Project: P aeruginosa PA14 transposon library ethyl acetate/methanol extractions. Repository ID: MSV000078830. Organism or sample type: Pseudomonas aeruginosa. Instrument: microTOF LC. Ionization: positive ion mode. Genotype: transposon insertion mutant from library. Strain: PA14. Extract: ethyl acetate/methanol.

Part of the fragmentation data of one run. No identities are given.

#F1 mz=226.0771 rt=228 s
152.0481;27
153.0553;43
154.0566;22
171.0581;38
179.0610;866
180.0680;1000
181.0723;160
184.0675;48
207.0586;177
208.0582;37
212.0561;89

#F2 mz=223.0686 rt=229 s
152.0506;25
179.0597;1000
180.0703;285
184.0600;27
197.0703;42
207.0537;208
208.0663;28
212.0556;78

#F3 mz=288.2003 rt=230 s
145.0588;20
158.0606;25
159.0678;468
160.0744;89
161.0713;20
172.0755;200
173.0830;33
184.0767;163
185.0853;23
186.0910;24
198.0914;118
199.0986;40
200.1049;23
270.1874;1000
271.1895;195
272.1898;24
286.1791;42
288.1964;56

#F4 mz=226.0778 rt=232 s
153.0563;61
179.0612;457
180.0689;1000
181.0724;173
184.0659;40
207.0562;71
208.0657;32
212.0592;87
213.0594;25

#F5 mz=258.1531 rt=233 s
127.0543;74
133.0728;91
144.0550;67
145.0742;81
146.0632;79
154.0632;54
158.0582;468
159.0683;828
160.0679;69
162.0546;118
163.0737;59
168.0798;89
172.0769;463
173.0895;59
175.0727;67
176.0693;140
180.0972;81
183.0670;367
184.0758;547
185.0792;153
186.0811;64
187.1165;57
188.0742;123
197.0844;160
198.0934;1000
199.0927;266
202.0936;143
210.0854;59
211.0840;62
212.1095;192
216.9548;76
225.0433;195
226.1174;128
240.1357;89
256.1757;135
258.1502;714

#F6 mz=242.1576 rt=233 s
103.0554;39
110.0684;36
130.9709;29
144.0856;61
145.0463;49
158.0582;104
159.0679;590
160.0679;100
161.0856;35
167.0700;77
168.0805;118
171.0813;47
172.0731;174
173.0833;70
174.0874;40
175.0559;46
176.0778;42
177.0433;28
183.0714;110
184.0753;1000
185.0815;201
186.0922;99
194.9274;32
195.0798;36
198.0963;195
199.0982;109
209.0153;45
212.1095;32
214.1567;43
222.0827;36
225.0440;67
226.0805;52
227.0255;64
228.0206;33
240.1511;31
242.1546;677

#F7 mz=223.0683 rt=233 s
152.0499;44
153.0547;33
154.0586;30
164.9839;32
168.0620;23
169.0365;35
170.0591;73
179.0625;768
180.0676;1000
183.0557;52
184.0675;57
191.0017;70
192.0018;37
197.0733;60
207.0549;161
208.0587;57
209.0126;130
212.0591;171

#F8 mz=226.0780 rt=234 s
153.0561;39
179.0605;458
180.0692;1000
181.0727;164
184.0622;35
208.0625;36
212.0589;110

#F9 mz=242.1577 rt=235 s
120.0479;20
158.0612;51
159.0688;701
160.0702;73
168.0808;77
169.0837;28
170.0615;36
172.0769;231
173.0801;111
183.0676;51
184.0759;1000
185.0829;402
186.0886;130
196.0799;26
198.0933;137
199.0994;44
242.1545;750

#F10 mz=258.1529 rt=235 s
102.0483;81
108.0448;78
115.0518;81
145.0587;66
146.9610;86
158.0592;101
159.0679;451
168.0599;76
169.0907;78
170.0987;61
172.0771;271
173.0827;268
175.0556;63
177.0431;76
181.0945;48
183.0683;248
184.0769;1000
185.0830;152
186.0584;152
187.0962;58
188.0914;111
198.0931;792
199.0962;324
200.1056;76
201.0526;86
202.0905;66
212.1066;190
226.1281;76
242.0808;63
256.1652;322
258.1489;580

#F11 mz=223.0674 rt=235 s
153.0569;36
156.0670;25
179.0602;499
180.0690;1000
183.0553;28
184.0634;50
207.0578;27
208.0639;31
212.0576;116

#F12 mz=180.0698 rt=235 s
103.0164;510
114.9766;627
129.0521;1000
134.9542;549
152.0737;431
153.0505;255
155.0593;451
171.0644;764

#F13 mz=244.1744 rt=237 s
130.0654;12
158.0601;20
159.0688;529
160.0728;53
172.0769;147
173.0823;35
184.0769;63
185.0822;30
186.0876;13
242.1550;47
244.1710;1000

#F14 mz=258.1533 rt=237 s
84.0779;117
116.0522;95
130.0643;86
146.0623;140
154.0609;95
158.0570;308
159.0626;371
160.0772;181
162.0533;89
167.0739;86
170.0601;121
171.0682;108
172.0738;419
175.0651;117
176.0729;114
180.0068;114
180.0753;114
182.0959;83
183.0638;171
184.0765;873
185.0850;152
186.0860;301
187.0614;156
198.0951;1000
199.0948;321
200.0778;95
202.0872;197
202.1568;130
209.0755;76
210.0853;92
212.1103;362
226.0419;89
226.1282;92
232.9263;89
240.1329;133
256.1685;273

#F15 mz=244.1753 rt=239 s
130.0654;26
158.0602;38
159.0692;1000
160.0727;111
172.0767;312
173.0815;61
184.0763;79
185.0829;39
186.0890;28
242.1543;58

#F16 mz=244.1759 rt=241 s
130.0654;31
158.0614;27
159.0696;1000
160.0723;93
172.0766;306
173.0818;51
184.0764;70
185.0827;33
242.1557;34
244.1723;949

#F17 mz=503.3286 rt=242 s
159.0738;36
244.1702;1000
245.1732;148
260.1643;569
261.1694;141

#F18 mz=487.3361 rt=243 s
86.0886;87
169.1027;51
212.0722;97
226.0642;103
244.1698;1000
245.1716;249
251.0786;51
255.1449;69
260.1697;85
261.1783;74
263.0344;49
267.2378;62
304.2059;62
325.0973;77
338.1198;85
368.0803;74
369.1205;82
381.1320;95
431.7102;54
438.2373;59
443.0943;103
457.1579;67

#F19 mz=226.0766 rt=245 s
130.0458;35
131.0362;38
152.0498;90
153.0476;74
154.0686;27
170.0629;38
172.0661;25
179.0618;1000
180.0677;996
181.0710;112
183.0121;37
184.0602;96
185.0874;23
190.0105;44
195.1044;47
197.0705;53
207.0547;306
208.0581;69
212.0573;102
213.0756;27

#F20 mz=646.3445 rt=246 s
123.1120;37
126.0573;25
162.0493;21
180.0750;30
184.1348;25
213.1251;34
220.0163;22
260.1661;1000
261.1671;113
341.2560;30
362.3062;22
389.1621;23
402.2851;27
404.7819;22
409.1526;109
410.1729;26
554.6616;26

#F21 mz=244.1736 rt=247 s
120.0478;101
145.0509;28
147.0691;36
155.0671;29
158.0659;63
159.0681;1000
160.0693;122
172.0757;189
173.0833;76
174.0870;26
175.0640;24
181.0771;26
184.0774;43
185.0824;36
186.0554;31
187.0845;23
188.0737;23
242.1545;72
244.1701;989

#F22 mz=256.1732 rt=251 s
130.0605;54
144.0395;50
146.0538;54
147.0074;58
147.0692;54
158.0580;76
159.0668;542
160.0758;81
162.0495;58
166.0662;58
168.0664;68
172.0751;901
173.0809;502
174.0605;74
175.0564;122
176.0691;192
182.0970;72
184.0751;1000
185.0836;426
186.0525;52
188.0652;43
195.1141;41
198.0819;273
199.1014;145
200.0687;78
209.0632;50
213.1223;39
225.1228;39
256.1697;785

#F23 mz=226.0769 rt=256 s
118.9681;46
120.0412;52
143.0470;30
152.0454;68
153.0458;48
170.0575;35
179.0596;701
180.0663;1000
181.0691;83
184.0650;76
197.0683;86
207.0560;128
208.0525;38
209.0757;42
212.0560;254

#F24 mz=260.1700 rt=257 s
146.0609;68
147.0684;105
159.0679;41
172.0770;21
175.0646;604
176.0680;62
188.0720;105
189.0764;23
258.1867;98
260.1679;1000

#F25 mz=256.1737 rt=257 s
131.0732;32
145.0534;23
146.0592;30
158.0639;44
159.0684;1000
160.0734;98
162.0559;24
168.0809;94
169.0855;26
172.0767;507
173.0838;55
175.0642;133
184.0771;922
185.0838;337
186.0892;187
189.0788;21
198.0914;42
199.0968;28
256.1714;900

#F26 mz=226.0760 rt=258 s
118.9613;54
152.0505;74
153.0582;44
159.0697;47
170.0594;125
171.0565;59
179.0613;1000
180.0674;946
181.0721;184
183.0645;37
184.0749;46
191.0406;42
207.0571;122
208.0634;107
212.0616;139
213.0617;32
224.0917;44
226.0775;80

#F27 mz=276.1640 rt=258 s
95.0515;30
116.0525;24
117.0572;24
128.0479;31
144.0399;27
146.0635;51
147.0674;55
159.0683;444
160.0807;27
161.0777;31
162.0543;108
163.0530;45
172.0765;165
175.0620;406
176.0676;84
177.0690;29
178.9313;36
186.0915;231
187.0991;50
188.0744;72
189.0706;35
190.0903;24
192.0639;24
200.1081;43
202.0848;55
203.0935;29
204.0923;25
208.1645;51
214.1236;31
219.2236;24
242.1509;31
244.1287;26
248.1587;25
256.1789;30
258.1476;24
274.1799;1000

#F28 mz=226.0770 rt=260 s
126.0431;37
146.0583;31
152.0422;37
153.0505;59
154.0498;29
156.0689;27
168.0681;33
170.0654;30
171.0477;29
171.1060;21
179.0605;642
180.0674;1000
181.0658;67
183.0512;27
184.0648;143
187.9952;28
197.0647;32
207.0585;116
208.0620;160
212.0549;133
213.0478;29

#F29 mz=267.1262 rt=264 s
121.0979;28
130.0721;23
144.0472;30
145.0567;28
158.0593;109
159.0674;388
160.0807;28
167.0370;27
168.0812;58
170.0614;26
172.0766;185
173.0872;75
175.0642;24
177.0517;33
179.0419;20
180.0753;21
182.0910;25
182.1942;22
183.0674;184
184.0759;1000
185.0844;328
186.0904;74
196.0761;115
197.0848;77
198.0923;115
209.0847;30
210.0924;275
211.0968;85
212.1102;24
226.0858;30
252.2672;27

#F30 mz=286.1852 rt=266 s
117.0569;28
130.0643;35
132.0453;48
145.0532;40
146.0596;74
154.0605;34
156.0803;71
158.0612;169
159.0675;309
160.0721;55
162.0556;117
170.0684;31
171.0686;45
172.0746;189
173.0829;34
174.0593;69
175.0621;60
176.0702;67
183.0669;236
184.0754;827
185.0822;214
186.0612;75
188.0706;91
196.0777;58
197.0785;31
198.0914;1000
199.0947;140
202.0869;40
210.0889;26
212.1053;138
226.1219;83
240.1401;103
241.1408;49
254.1569;33
268.1675;59
284.1989;31
